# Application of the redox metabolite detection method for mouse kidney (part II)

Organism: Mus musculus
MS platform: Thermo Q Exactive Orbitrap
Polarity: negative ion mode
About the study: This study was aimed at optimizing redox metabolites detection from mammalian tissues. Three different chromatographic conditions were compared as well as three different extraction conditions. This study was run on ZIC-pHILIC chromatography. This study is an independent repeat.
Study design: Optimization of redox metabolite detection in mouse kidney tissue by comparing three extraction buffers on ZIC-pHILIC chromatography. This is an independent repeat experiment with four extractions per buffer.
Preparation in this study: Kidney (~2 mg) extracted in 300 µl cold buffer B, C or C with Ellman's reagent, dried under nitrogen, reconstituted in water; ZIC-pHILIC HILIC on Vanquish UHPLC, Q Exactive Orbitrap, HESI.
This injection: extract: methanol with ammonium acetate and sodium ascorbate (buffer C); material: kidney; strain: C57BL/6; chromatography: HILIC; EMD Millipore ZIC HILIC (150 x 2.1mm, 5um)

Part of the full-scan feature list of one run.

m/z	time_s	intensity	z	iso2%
337.044	677	7.4e4	-	-
299.065	678	1.7e5	-	-
203.104	679	5.0e5	1	-
447.063	679	3.8e5	1	9
294.029	679	3.6e5	1	-
318.095	679	3.2e5	1	-
523.058	679	3.0e5	1	-
212.037	679	2.0e5	-	-
168.521	679	1.3e5	-	-
250.039	679	1.1e5	-	-
272.089	679	9.0e4	-	-
481.001	680	5.2e5	1	48
528.181	680	2.1e5	1	-
367.053	680	9.4e4	-	-
378.189	680	7.8e4	-	-
205.035	681	5.5e5	1	-
137.041	681	3.7e5	-	-
306.077	681	2.6e5	1	-
304.061	681	2.4e5	1	-
149.009	681	1.8e5	-	-
260.026	681	1.1e5	-	-
120.012	681	9.3e4	-	-
240.995	681	8.3e4	-	-
373.066	681	7.8e4	-	-
667.150	682	1.4e5	1	-
297.071	682	1.2e5	-	-
368.060	683	6.3e5	1	8
449.082	683	1.4e5	-	-
289.068	683	1.3e5	1	-
103.999	683	1.0e5	-	-
232.010	683	9.2e4	-	-
545.040	683	8.4e4	-	-
344.160	684	3.1e5	1	-
483.127	685	1.9e5	1	-
361.019	685	1.4e5	1	-
128.997	685	1.1e5	-	-
380.048	685	1.1e5	-	-
242.057	685	1.1e5	-	-
349.055	685	7.3e4	-	-
91.022	688	6.7e5	-	-
263.041	688	6.4e5	1	-
535.085	688	4.2e5	2	-
339.037	688	2.8e5	-	-
304.079	688	1.6e5	1	-
261.073	688	1.4e5	-	-
285.024	688	1.2e5	-	-
665.071	688	1.2e5	1	-
332.031	688	1.2e5	2	-
356.388	688	1.1e5	-	-
387.055	688	9.9e4	-	-
347.069	688	9.0e4	-	-
241.047	688	8.9e4	-	-
267.038	688	7.7e4	-	-
188.020	690	2.6e5	-	-
126.020	690	1.7e5	-	-
147.049	690	1.2e5	-	-
407.065	690	1.1e5	-	-
102.056	690	1.0e5	-	-
354.068	690	9.0e4	-	-
221.030	690	7.8e4	-	-
331.070	690	7.7e4	-	-
144.030	690	7.3e4	-	-
290.100	691	3.8e5	1	-
403.113	691	2.1e5	-	-
121.030	692	5.1e5	-	-
281.015	692	3.0e5	-	-
348.105	692	9.3e4	-	-
263.005	692	7.6e4	-	-
278.016	694	5.2e5	1	-
265.020	694	4.0e5	1	-
296.026	694	3.9e5	1	-
399.083	694	1.6e5	1	-
210.034	694	1.6e5	-	-
260.125	694	1.4e5	-	-
381.079	694	9.8e4	1	-
175.999	694	7.5e4	-	-
362.085	695	5.0e5	1	1
353.005	695	2.7e5	1	-
189.088	696	3.2e5	-	-
353.037	696	2.3e5	1	-
88.985	696	1.5e5	-	-
302.065	696	1.3e5	-	-
267.102	696	1.0e5	-	-
144.946	698	1.8e5	-	-
321.131	700	2.3e5	-	-
110.970	701	7.4e5	-	-
287.953	701	5.4e5	-	-
186.965	701	4.7e5	-	-
209.976	701	3.9e5	-	-
289.949	701	2.4e5	1	-
228.921	701	1.5e5	-	-
150.963	701	1.5e5	-	-
128.968	701	1.4e5	-	-
331.055	701	1.3e5	-	-
148.955	701	1.2e5	-	-
166.044	701	1.2e5	-	-
262.953	701	1.1e5	-	-
320.924	701	1.0e5	-	-
182.964	701	1.0e5	-	-
321.008	701	9.6e4	-	-
312.943	701	9.5e4	-	-
305.111	701	7.9e4	-	-
138.988	701	7.6e4	-	-
307.012	701	7.5e4	-	-
84.009	703	7.1e5	-	-
290.947	703	1.7e5	-	-
96.977	703	1.7e5	-	-
132.995	703	1.7e5	-	-
88.991	703	1.6e5	-	-
269.943	703	1.3e5	-	-
298.917	703	1.3e5	-	-
88.990	703	1.2e5	-	-
211.972	703	7.8e4	-	-
270.939	705	5.1e5	-	-
588.076	705	3.4e5	1	7
364.053	705	3.2e5	1	-
366.928	705	2.6e5	1	11
348.917	705	8.6e4	1	-
242.031	705	8.4e4	-	-
208.938	707	2.9e5	-	-
216.981	707	1.9e5	-	-
198.041	707	1.1e5	-	-
293.534	707	1.1e5	-	-
185.155	707	9.0e4	-	-
207.015	709	7.3e5	-	-
273.002	709	5.8e5	1	-
115.076	709	5.2e5	-	-
351.058	709	3.5e5	1	-
276.019	709	3.3e5	1	-
390.982	709	2.1e5	1	-
345.058	709	2.0e5	-	-
168.964	709	1.9e5	-	-
633.130	709	1.7e5	1	7
709.116	709	1.7e5	-	-
247.057	709	1.6e5	-	-
665.217	709	1.5e5	1	13
423.023	709	1.2e5	-	-
339.027	709	1.2e5	-	-
667.067	709	1.0e5	-	-
138.971	711	2.2e5	-	-
370.970	711	2.1e5	1	-
302.967	711	1.8e5	-	-
158.935	711	1.6e5	-	-
275.017	711	1.5e5	-	-
306.067	711	8.2e4	-	-
304.982	713	3.7e5	-	-
373.986	713	3.1e5	1	10
118.942	714	6.5e5	-	-
174.938	714	3.9e5	-	-
288.987	714	3.4e5	-	-
98.956	714	3.2e5	-	-
285.988	714	3.0e5	1	-
194.937	714	2.6e5	-	-
272.992	714	2.5e5	-	-
303.998	714	2.1e5	-	-
298.024	714	1.9e5	1	-
443.025	714	1.7e5	1	-
252.915	714	1.6e5	-	-
270.925	714	1.5e5	-	-
418.030	714	1.3e5	-	-
196.923	714	1.2e5	-	-
280.014	714	1.1e5	-	-
306.998	714	1.1e5	-	-
218.905	714	8.4e4	-	-
232.884	714	7.8e4	-	-
200.986	714	7.2e4	-	-
320.063	715	2.3e5	-	-
463.004	715	2.1e5	-	-
336.859	715	1.1e5	-	-
312.008	716	2.3e5	-	-
216.919	716	2.2e5	-	-
218.945	716	1.3e5	-	-
152.918	716	1.2e5	-	-
238.892	716	1.2e5	-	-
138.020	716	9.6e4	-	-
336.869	716	9.3e4	-	-
189.041	716	8.6e4	-	-
238.901	716	7.3e4	-	-
365.037	717	5.8e5	1	-
293.997	717	8.3e4	-	-
294.994	718	3.8e5	1	5
372.972	718	1.9e5	1	-
224.907	718	9.3e4	-	-
442.018	719	5.8e5	-	-
111.009	720	6.4e5	1	-
554.125	720	5.5e5	1	10
116.929	720	3.1e5	-	-
78.959	720	2.3e5	-	-
276.558	720	1.5e5	2	-
318.095	720	1.1e5	-	-
336.017	720	9.2e4	-	-
576.107	720	8.8e4	-	-
302.065	722	2.3e5	-	-
121.030	725	4.9e5	-	-
197.007	725	9.3e4	-	-
136.962	725	8.0e4	-	-
201.136	725	7.3e4	-	-
84.009	727	6.5e5	-	-
145.014	727	3.3e5	-	-
131.035	727	2.0e5	-	-
